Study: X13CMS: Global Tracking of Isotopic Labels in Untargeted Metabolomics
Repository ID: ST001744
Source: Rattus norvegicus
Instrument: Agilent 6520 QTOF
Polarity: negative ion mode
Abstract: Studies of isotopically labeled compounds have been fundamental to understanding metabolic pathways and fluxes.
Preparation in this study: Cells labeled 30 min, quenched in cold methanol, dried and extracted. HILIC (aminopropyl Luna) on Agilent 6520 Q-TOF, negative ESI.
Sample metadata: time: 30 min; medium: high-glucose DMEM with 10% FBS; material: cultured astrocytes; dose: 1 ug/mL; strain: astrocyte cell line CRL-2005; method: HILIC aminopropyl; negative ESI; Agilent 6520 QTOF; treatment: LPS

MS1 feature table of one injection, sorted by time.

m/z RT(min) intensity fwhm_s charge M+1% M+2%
714.493 1.91 9.4e3 8 - - -
616.324 1.91 9.2e3 7 1 39 -
774.529 1.91 8.6e3 9 1 52 -
772.513 1.91 8.1e3 11 - - -
738.497 1.91 8.0e3 8 1 52 -
644.956 1.91 7.5e3 5 - - -
773.523 1.91 7.3e3 22 - - -
544.962 1.91 7.0e3 7 - - -
594.957 1.91 7.0e3 5 - - -
684.289 1.91 6.9e3 5 - - -
694.952 1.91 6.6e3 4 - - -
744.947 1.91 6.4e3 4 - - -
1051.645 1.91 6.3e3 5 1 63 -
494.965 1.91 5.6e3 19 - - -
745.495 1.91 5.5e3 18 - - -
743.518 1.91 5.3e3 11 - - -
734.286 1.91 5.2e3 6 - - -
720.482 1.91 4.5e3 8 - - -
668.291 1.91 4.5e3 11 - - -
716.506 1.91 4.2e3 4 - - -
457.250 1.91 3.9e3 10 - - -
796.514 1.91 3.4e3 9 - - -
588.302 1.91 3.4e3 6 - - -
814.516 1.91 3.3e3 10 - - -
840.524 1.91 3.3e3 11 1 65 -
770.503 1.91 2.9e3 12 - - -
830.531 1.91 2.4e3 9 - - -
853.593 1.91 2.4e3 8 - - -
762.513 1.92 9.9e3 10 - - -
530.291 1.92 7.4e3 8 1 37 -
706.394 1.92 7.2e3 25 1 48 -
680.401 1.92 5.8e3 15 - - -
720.405 1.92 5.8e3 8 - - -
670.369 1.92 5.0e3 26 - - -
489.293 1.92 4.9e3 24 1 37 -
674.382 1.92 4.3e3 17 - - -
344.977 1.92 4.1e3 9 - - -
845.569 1.92 3.9e3 41 - - -
734.413 1.92 3.7e3 32 - - -
702.401 1.92 3.6e3 23 - - -
